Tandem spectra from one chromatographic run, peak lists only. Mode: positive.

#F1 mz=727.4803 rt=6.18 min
-----
128.952	824
218.012	863
247.198	902
311.927	745
337.102	765
398.239	804
465.954	784
477.087	922
560.296	784
591.278	765
638.228	1000
649.318	843
656.295	745
670.319	745
673.393	942
677.832	824
682.493	824
724.487	824
-----

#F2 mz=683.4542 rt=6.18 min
-----
240.090	942
289.128	750
297.180	730
306.151	807
391.189	807
435.223	769
479.228	980
504.979	750
597.316	769
627.100	961
680.479	1000
-----

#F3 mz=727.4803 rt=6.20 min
-----
129.968	633
162.017	783
177.123	633
257.080	933
281.170	617
321.222	717
343.085	667
413.257	767
418.130	700
443.186	617
455.080	700
469.880	600
502.183	1000
514.744	783
550.166	600
589.252	700
638.611	667
723.479	717
-----

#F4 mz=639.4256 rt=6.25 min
-----
132.983	662
216.088	608
226.950	595
244.007	649
271.149	1000
271.172	595
287.152	662
301.177	595
321.240	608
349.968	635
361.235	744
380.276	595
413.262	676
418.794	744
497.750	608
550.857	622
596.147	797
609.227	662
-----

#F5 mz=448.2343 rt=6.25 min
-----
108.987	709
264.210	1000
267.071	654
309.219	927
340.678	654
370.114	709
378.198	872
392.166	654
402.169	636
417.459	782
445.283	800
446.010	836
-----

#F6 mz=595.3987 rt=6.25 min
-----
111.039	571
142.054	584
155.065	532
199.096	494
200.109	649
244.122	532
308.806	519
344.982	532
399.869	468
437.905	545
440.408	597
509.261	1000
510.284	494
517.194	610
556.247	922
556.327	584
592.348	481
593.379	675
-----

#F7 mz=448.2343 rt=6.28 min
-----
135.003	735
140.073	797
166.971	688
180.101	750
184.985	922
294.845	688
331.857	688
341.233	688
371.173	703
384.182	766
391.279	719
399.841	1000
406.848	672
410.167	766
427.230	735
445.193	766
445.228	750
446.253	953
-----

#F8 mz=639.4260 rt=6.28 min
-----
177.085	706
199.095	883
215.109	883
236.921	726
298.981	804
304.985	746
345.111	804
375.196	726
390.201	706
391.212	706
471.888	687
491.663	902
502.847	1000
508.944	687
543.617	687
594.069	863
621.341	746
636.456	628
-----

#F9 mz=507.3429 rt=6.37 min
-----
101.004	86
127.044	98
131.046	86
149.019	91
155.067	85
156.110	88
200.095	80
211.068	88
232.112	80
307.081	82
333.163	86
381.184	205
389.745	80
421.215	235
474.776	78
504.248	1000
504.786	83
505.246	873
-----

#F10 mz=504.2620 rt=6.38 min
-----
144.082	572
243.129	353
291.838	361
320.114	378
333.098	344
335.157	395
336.200	378
359.211	479
379.166	353
391.193	370
426.268	387
427.242	370
435.258	387
458.291	412
460.266	344
485.348	1000
487.344	361
502.369	790
-----

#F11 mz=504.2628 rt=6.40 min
-----
127.033	320
133.085	209
177.112	314
178.117	173
200.107	186
335.250	226
359.202	232
376.194	170
381.186	415
421.224	212
426.798	190
444.227	298
445.230	193
446.222	229
470.800	180
485.343	1000
486.344	190
502.372	229
-----

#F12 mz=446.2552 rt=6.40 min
-----
229.078	956
248.922	1000
266.957	934
314.297	956
331.183	761
352.184	913
378.903	913
398.033	826
401.228	826
411.838	783
443.270	761
443.313	978
444.351	934
-----

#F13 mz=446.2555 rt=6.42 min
-----
157.856	736
164.185	774
185.050	811
201.041	849
205.040	792
229.084	849
247.133	887
283.179	736
289.054	774
341.921	963
359.199	868
385.174	924
385.229	887
424.200	830
430.316	755
437.764	887
444.267	830
444.308	1000
-----

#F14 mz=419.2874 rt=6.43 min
-----
133.059	726
169.983	597
171.062	564
187.034	903
224.095	790
225.113	774
230.876	855
233.086	871
236.107	597
273.096	597
293.139	661
293.166	661
333.168	564
338.228	1000
344.849	629
417.130	661
-----

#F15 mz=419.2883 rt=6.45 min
-----
112.054	983
127.038	894
140.144	860
198.150	807
231.097	894
261.213	930
289.792	983
293.125	754
320.054	807
335.185	789
338.240	789
339.203	894
350.889	894
385.889	754
390.245	789
410.756	1000
416.776	983
417.273	772
-----

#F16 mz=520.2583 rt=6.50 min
-----
207.062	641
212.040	603
243.228	718
248.125	757
295.166	641
311.105	590
351.135	616
353.219	705
365.197	590
391.343	667
430.684	821
438.201	795
480.706	692
507.491	667
514.333	731
517.218	1000
518.221	834
518.512	641
-----

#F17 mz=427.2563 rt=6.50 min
-----
129.071	58
145.097	96
157.102	58
221.070	51
239.031	51
243.209	60
267.216	51
285.224	94
288.931	65
327.225	101
328.242	54
329.024	60
359.214	96
367.224	1000
368.226	351
381.192	78
384.030	65
398.839	64
-----

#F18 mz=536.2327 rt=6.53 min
-----
108.083	1000
194.939	667
202.163	778
207.033	796
220.934	648
277.262	944
306.206	852
313.049	741
378.814	685
419.759	870
443.206	685
454.816	685
475.132	889
-----

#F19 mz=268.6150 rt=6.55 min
-----
98.974	591
120.150	495
133.097	733
146.062	505
155.026	524
167.110	543
169.099	886
175.007	619
182.116	857
205.096	562
209.135	524
210.089	524
221.108	495
239.092	533
249.095	1000
252.104	571
253.094	524
261.882	591
-----

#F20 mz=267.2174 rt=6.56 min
-----
142.070	573
147.039	708
155.096	607
159.006	584
167.084	584
197.130	607
205.096	629
211.147	865
219.049	584
223.086	573
223.214	663
225.166	899
232.091	573
239.021	573
248.101	1000
262.146	966
-----

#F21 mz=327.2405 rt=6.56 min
-----
109.097	86
128.072	88
161.063	85
173.129	312
183.116	106
185.132	129
197.132	157
211.154	143
212.159	171
225.164	90
226.165	113
237.161	130
267.209	1000
268.212	352
285.224	111
285.275	85
286.309	162
304.290	86
-----

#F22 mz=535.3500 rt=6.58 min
-----
168.012	127
208.093	193
237.144	1000
238.145	386
250.211	320
283.264	116
310.240	207
332.220	559
336.171	229
350.230	420
351.235	195
415.855	130
416.167	118
447.302	123
464.294	391
465.301	145
532.369	116
533.775	139
-----

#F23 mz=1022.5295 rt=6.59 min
-----
520.244	1000
521.247	502
522.242	876
523.244	291
524.246	43
-----

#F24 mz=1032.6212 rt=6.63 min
-----
289.135	20
294.938	23
367.214	19
464.143	20
519.883	22
519.978	23
520.241	1000
521.248	283
522.243	318
522.313	19
522.832	19
523.248	58
524.240	52
535.334	99
536.331	66
849.629	22
871.635	27
951.427	20
-----

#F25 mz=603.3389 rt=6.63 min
-----
108.074	73
186.917	71
188.040	64
190.126	63
198.050	59
237.144	123
271.300	72
282.236	64
332.221	94
350.228	68
378.009	89
449.261	58
464.295	224
535.337	1000
536.335	527
537.335	63
558.310	101
600.290	68
-----

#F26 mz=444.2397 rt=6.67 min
-----
165.094	371
166.085	474
169.022	336
204.058	431
249.111	336
276.141	483
277.213	414
288.926	388
307.214	388
332.815	345
377.211	474
383.099	405
386.238	371
386.989	388
405.979	345
409.263	371
441.264	1000
441.299	535
-----

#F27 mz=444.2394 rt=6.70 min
-----
149.058	200
155.048	205
162.052	200
177.120	250
203.064	214
226.947	205
232.112	200
237.928	205
262.927	200
287.145	232
339.214	205
355.148	259
384.909	209
409.193	236
410.231	300
441.263	1000
441.765	477
442.265	250
-----

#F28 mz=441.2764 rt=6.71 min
-----
145.095	176
148.076	184
154.046	180
169.031	167
185.036	188
185.082	192
201.160	167
202.065	176
206.010	180
293.187	184
315.171	180
374.912	192
377.158	167
398.919	188
408.231	1000
410.234	380
414.950	180
438.242	253
-----

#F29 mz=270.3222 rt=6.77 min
-----
192.148	827
200.080	981
205.085	923
252.202	731
268.302	1000
-----

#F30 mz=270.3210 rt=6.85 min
-----
76.884	720
111.112	755
112.921	667
133.096	807
135.082	649
158.961	877
164.116	1000
189.026	842
201.074	649
223.202	720
224.912	737
230.890	720
231.899	895
250.060	737
251.125	789
251.193	789
260.107	807
268.126	720
-----

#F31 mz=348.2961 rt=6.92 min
-----
194.117	864
211.925	678
234.928	695
235.053	1000
267.188	644
270.314	729
280.923	712
282.908	746
295.235	644
300.073	729
304.895	779
308.912	813
309.199	864
329.248	797
332.227	813
339.948	966
346.189	678
-----

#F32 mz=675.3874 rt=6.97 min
-----
130.989	91
158.961	77
175.197	82
206.024	68
220.954	87
226.956	102
236.958	72
308.866	80
343.221	79
348.834	65
349.175	1000
349.280	72
350.178	526
424.835	69
573.045	85
594.293	76
629.400	65
672.480	69
-----

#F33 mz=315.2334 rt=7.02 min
-----
167.002	800
178.918	615
202.035	646
203.120	692
231.903	615
232.889	615
234.889	615
239.083	785
248.903	600
249.211	585
253.252	646
255.093	738
255.134	646
258.976	662
280.696	1000
295.184	615
295.864	585
313.254	738
-----

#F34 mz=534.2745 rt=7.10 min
-----
133.082	283
144.871	283
165.055	296
256.126	329
262.927	290
300.807	329
309.180	355
407.193	395
424.892	296
465.859	283
475.253	283
496.858	276
499.457	283
520.031	290
531.350	500
531.397	1000
532.272	382
532.386	506
-----

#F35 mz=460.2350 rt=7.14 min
-----
113.016	265
155.024	1000
156.029	247
157.020	385
158.025	305
214.931	196
279.190	723
280.194	345
353.178	196
356.111	269
378.214	298
378.248	302
393.199	185
414.216	214
416.210	240
433.879	185
458.223	229
458.355	185
-----

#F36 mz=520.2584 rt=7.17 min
-----
142.075	709
147.042	823
158.965	709
162.082	790
237.991	742
246.954	726
363.860	742
375.061	806
391.310	903
396.263	726
427.040	935
440.837	661
451.845	774
484.285	709
485.284	758
503.315	709
504.700	693
517.367	1000
-----

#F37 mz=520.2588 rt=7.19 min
-----
109.059	538
164.078	484
165.059	581
177.112	548
402.261	527
402.792	548
420.351	591
424.240	645
432.226	1000
442.260	527
456.860	613
463.229	506
478.156	516
478.996	559
492.758	484
517.316	548
517.362	785
518.288	516
-----

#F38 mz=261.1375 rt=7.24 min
-----
134.938	259
168.939	397
218.768	414
231.043	440
232.164	345
240.143	448
243.113	397
258.272	543
258.936	457
259.078	991
259.122	638
259.280	1000
-----

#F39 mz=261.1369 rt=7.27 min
-----
165.035	294
175.107	346
177.067	324
215.182	382
220.937	331
222.151	405
241.115	375
242.260	331
258.275	846
259.080	846
259.123	338
259.223	338
259.276	1000
-----

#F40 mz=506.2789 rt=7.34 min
-----
141.050	595
148.078	676
162.087	689
164.073	676
165.114	663
166.087	1000
192.102	635
201.044	716
226.954	608
244.935	703
288.920	879
289.196	595
315.286	730
342.241	635
434.248	784
465.198	622
490.967	797
504.345	838
-----

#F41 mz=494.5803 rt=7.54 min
-----
137.076	600
150.121	640
158.971	574
173.075	640
233.077	747
239.160	680
242.279	533
254.146	560
285.176	600
288.921	1000
321.201	653
362.856	613
370.252	574
446.969	613
460.787	627
466.230	547
473.260	574
491.293	974
-----

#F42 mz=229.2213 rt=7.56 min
-----
97.096	278
103.074	1000
108.089	266
109.109	367
117.090	396
135.115	260
139.074	260
141.088	266
145.925	539
153.124	325
159.137	296
186.958	266
187.957	260
191.181	302
208.948	266
209.196	260
210.194	284
227.090	414
-----

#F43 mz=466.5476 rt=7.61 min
-----
156.088	897
183.057	776
227.211	862
242.279	741
265.961	741
274.195	966
287.122	724
299.060	880
338.954	810
344.162	793
403.148	759
417.910	845
422.979	759
441.148	741
463.273	949
463.773	810
464.023	759
464.307	1000
-----

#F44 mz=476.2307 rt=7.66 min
-----
129.009	412
131.004	183
143.024	195
164.147	187
171.019	393
173.015	260
203.041	206
275.889	202
279.192	767
358.245	214
373.241	199
407.025	199
411.220	275
430.208	408
432.208	221
459.287	271
474.270	1000
474.356	214
-----

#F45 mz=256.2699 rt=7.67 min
-----
114.092	1000
172.175	790
173.979	965
193.192	649
237.035	667
-----

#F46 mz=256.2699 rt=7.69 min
-----
79.072	656
102.091	922
122.948	625
127.116	844
128.947	703
130.012	703
131.003	703
143.991	703
165.163	703
171.091	812
184.887	781
190.169	641
196.191	641
204.157	688
219.033	1000
229.123	937
240.807	656
241.982	688
-----

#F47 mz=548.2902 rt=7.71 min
-----
164.075	523
202.036	440
222.908	431
227.049	431
288.922	633
446.242	431
460.264	1000
466.165	440
480.898	550
488.251	587
489.262	523
507.173	459
512.818	440
513.576	440
530.391	550
545.365	899
546.356	495
546.399	560
-----

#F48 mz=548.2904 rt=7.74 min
-----
113.962	578
165.045	627
226.952	567
272.961	543
288.919	1000
292.982	554
396.252	603
422.189	506
424.290	543
436.249	567
442.943	518
528.490	554
539.366	518
545.629	518
545.754	567
545.861	543
546.303	578
546.365	675
-----

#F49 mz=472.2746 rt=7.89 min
-----
137.067	789
166.080	983
195.949	702
224.913	772
238.081	807
249.919	825
292.165	930
301.132	720
331.799	983
332.840	789
404.848	789
409.104	825
433.030	860
441.260	1000
447.272	983
447.377	789
470.256	860
470.326	807
-----

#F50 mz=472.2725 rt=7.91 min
-----
115.053	702
116.052	572
132.983	559
162.083	512
229.081	548
234.063	512
265.962	1000
270.969	548
274.918	596
370.838	512
403.152	691
415.244	607
432.947	619
436.273	786
440.291	572
441.265	631
445.922	548
454.771	846
-----

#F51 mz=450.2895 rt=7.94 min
-----
123.120	84
145.062	104
146.071	172
155.046	89
189.160	84
212.078	83
243.156	81
312.061	86
324.036	87
418.249	1000
418.326	84
418.725	86
419.256	238
420.207	81
420.248	406
421.249	83
447.261	122
448.218	114
-----

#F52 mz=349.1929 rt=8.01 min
-----
116.890	381
139.107	466
174.934	491
175.092	356
184.063	390
197.115	381
217.110	509
221.115	1000
222.116	449
250.851	356
270.189	398
276.696	356
282.898	432
313.292	373
324.204	365
347.170	373
347.222	381
347.276	449
-----

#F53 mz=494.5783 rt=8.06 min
-----
133.084	512
155.110	452
202.984	500
203.104	452
205.162	714
226.952	1000
238.926	452
270.315	500
288.926	512
315.152	488
319.157	452
359.882	464
362.932	488
429.298	452
430.916	452
454.240	440
459.242	547
492.530	440
-----

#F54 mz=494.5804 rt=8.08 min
-----
203.058	405
220.944	443
283.166	434
288.158	396
288.917	1000
288.952	443
298.909	453
312.997	424
335.854	405
338.899	415
349.176	462
357.206	405
448.329	415
458.313	396
460.219	424
492.304	481
492.512	490
492.784	424
-----

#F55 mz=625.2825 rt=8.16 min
-----
220.934	392
418.887	412
424.894	589
451.211	726
452.213	405
465.229	556
466.233	765
467.226	373
493.248	1000
504.234	477
521.251	445
535.416	360
538.248	824
539.261	517
565.228	536
566.258	569
623.208	353
623.368	432
-----

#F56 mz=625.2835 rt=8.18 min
-----
221.132	460
451.207	651
465.220	707
492.249	484
493.242	619
494.263	698
504.241	603
505.256	690
509.219	492
521.257	738
522.253	579
523.233	698
538.264	833
539.261	468
565.234	1000
566.236	444
622.399	468
623.374	746
-----

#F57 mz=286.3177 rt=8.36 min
-----
97.967	220
125.129	188
175.146	204
202.001	220
203.100	188
209.109	199
212.081	210
220.928	226
227.195	188
231.172	269
241.152	226
260.078	194
268.135	210
268.309	269
284.236	215
284.296	1000
284.337	258
-----

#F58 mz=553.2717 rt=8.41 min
-----
129.984	156
169.159	160
191.913	185
226.955	153
265.953	174
271.073	160
287.148	174
292.914	178
295.245	174
389.812	149
419.178	207
420.897	149
438.346	149
537.412	167
551.078	193
551.244	178
551.277	189
551.355	1000
-----

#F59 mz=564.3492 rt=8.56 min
-----
158.962	340
173.072	354
226.947	806
245.078	340
252.901	285
260.088	347
288.916	556
307.179	333
337.230	368
345.204	354
356.902	292
362.923	1000
380.870	479
430.902	299
501.764	313
534.358	354
562.232	382
562.356	778
-----

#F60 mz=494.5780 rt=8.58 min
-----
134.994	427
158.963	393
216.964	393
220.937	402
226.949	769
241.091	393
283.183	410
288.921	1000
429.257	470
430.923	504
454.771	367
472.183	547
487.068	530
491.291	572
491.828	436
492.163	376
492.297	419
492.806	444
-----

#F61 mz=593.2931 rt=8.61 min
-----
143.141	278
279.236	148
373.914	110
380.218	107
448.215	110
461.228	276
492.253	131
505.225	179
506.225	173
526.294	139
533.248	1000
534.261	308
535.257	148
549.219	120
551.254	124
565.284	156
575.268	146
591.259	135
-----

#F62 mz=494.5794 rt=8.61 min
-----
128.947	390
164.933	356
167.069	508
220.928	330
226.950	1000
270.309	390
284.047	457
288.919	686
290.894	415
356.907	644
373.272	398
418.879	449
419.156	381
419.450	381
458.244	432
474.326	364
491.302	373
492.238	339
-----

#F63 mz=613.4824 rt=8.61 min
-----
144.092	942
158.961	750
162.052	1000
226.954	788
277.083	769
295.313	750
312.835	673
442.964	711
451.212	692
511.201	826
539.250	557
540.256	769
545.838	750
566.707	807
582.335	923
610.318	807
610.392	731
611.361	884
-----

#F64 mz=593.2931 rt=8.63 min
-----
137.100	148
143.143	249
253.216	119
365.295	148
399.320	287
400.334	130
431.179	122
447.214	171
460.219	163
461.229	299
462.234	261
492.242	217
505.219	332
520.243	140
533.253	1000
534.258	508
535.265	162
564.233	137
-----

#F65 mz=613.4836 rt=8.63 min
-----
251.198	322
314.837	384
349.198	240
382.838	274
539.244	1000
540.237	486
581.432	301
582.354	240
583.233	260
585.230	445
610.416	260
610.893	336
611.355	247
-----

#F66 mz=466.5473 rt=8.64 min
-----
125.131	515
134.016	505
170.033	381
212.885	443
214.247	464
242.295	402
264.929	577
274.103	484
278.915	495
307.866	402
370.206	392
386.077	381
406.182	412
410.929	392
431.259	392
463.302	928
463.781	433
464.281	1000
-----

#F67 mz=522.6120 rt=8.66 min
-----
203.140	918
204.885	755
213.937	857
227.211	1000
238.121	898
262.130	796
270.314	898
315.173	959
327.214	877
399.817	816
411.878	775
414.248	837
485.776	857
504.768	837
519.256	796
520.232	612
520.308	714
520.576	959
-----

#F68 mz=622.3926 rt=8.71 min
-----
133.984	460
137.100	621
226.950	1000
247.199	494
277.001	506
277.034	471
288.919	713
298.913	471
352.913	540
354.804	563
399.246	460
418.347	494
475.216	609
495.228	506
519.267	747
589.872	552
619.395	758
620.429	471
-----

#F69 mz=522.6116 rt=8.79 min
-----
204.126	648
214.086	648
219.136	723
270.313	1000
281.037	870
283.173	667
401.280	945
438.189	815
504.317	686
519.293	778
520.244	611
520.402	686
520.536	667
-----

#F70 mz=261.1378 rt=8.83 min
-----
98.920	300
176.130	415
178.992	292
192.943	323
200.105	354
216.937	446
222.103	408
241.276	292
242.864	300
246.066	292
252.154	369
257.086	300
257.163	431
258.275	916
259.077	1000
259.111	569
259.150	477
259.282	354
-----

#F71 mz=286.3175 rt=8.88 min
-----
95.085	712
151.040	562
184.885	616
211.106	562
211.222	575
215.051	589
217.078	507
229.081	890
243.728	520
243.905	575
245.923	534
256.283	548
264.201	877
266.213	630
272.248	575
273.182	657
284.290	986
284.341	1000
-----

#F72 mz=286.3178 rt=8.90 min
-----
76.887	67
87.978	67
135.077	58
153.121	80
157.148	56
160.016	63
177.165	61
185.120	75
197.901	90
202.143	74
204.018	77
220.930	193
240.846	61
247.890	58
269.268	74
284.292	1000
-----

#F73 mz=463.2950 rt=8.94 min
-----
133.082	460
140.080	632
141.159	553
156.982	474
287.145	539
312.715	474
347.864	579
389.208	605
393.216	1000
394.040	671
423.769	579
427.148	526
441.181	632
461.280	487
-----

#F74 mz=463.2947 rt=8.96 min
-----
109.063	804
156.073	982
158.963	893
200.953	1000
230.157	714
265.132	804
306.265	714
307.206	679
321.204	804
327.929	714
363.231	750
373.206	910
389.215	714
396.224	554
429.264	732
449.319	643
461.077	625
461.196	875
-----

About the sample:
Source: Cyanobacteria
Mass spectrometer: maXis
Preparation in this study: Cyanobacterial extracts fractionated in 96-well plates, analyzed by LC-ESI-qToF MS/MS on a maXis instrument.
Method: LC-ESI-qToF MS/MS, maXis
Data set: Cyanobacteria
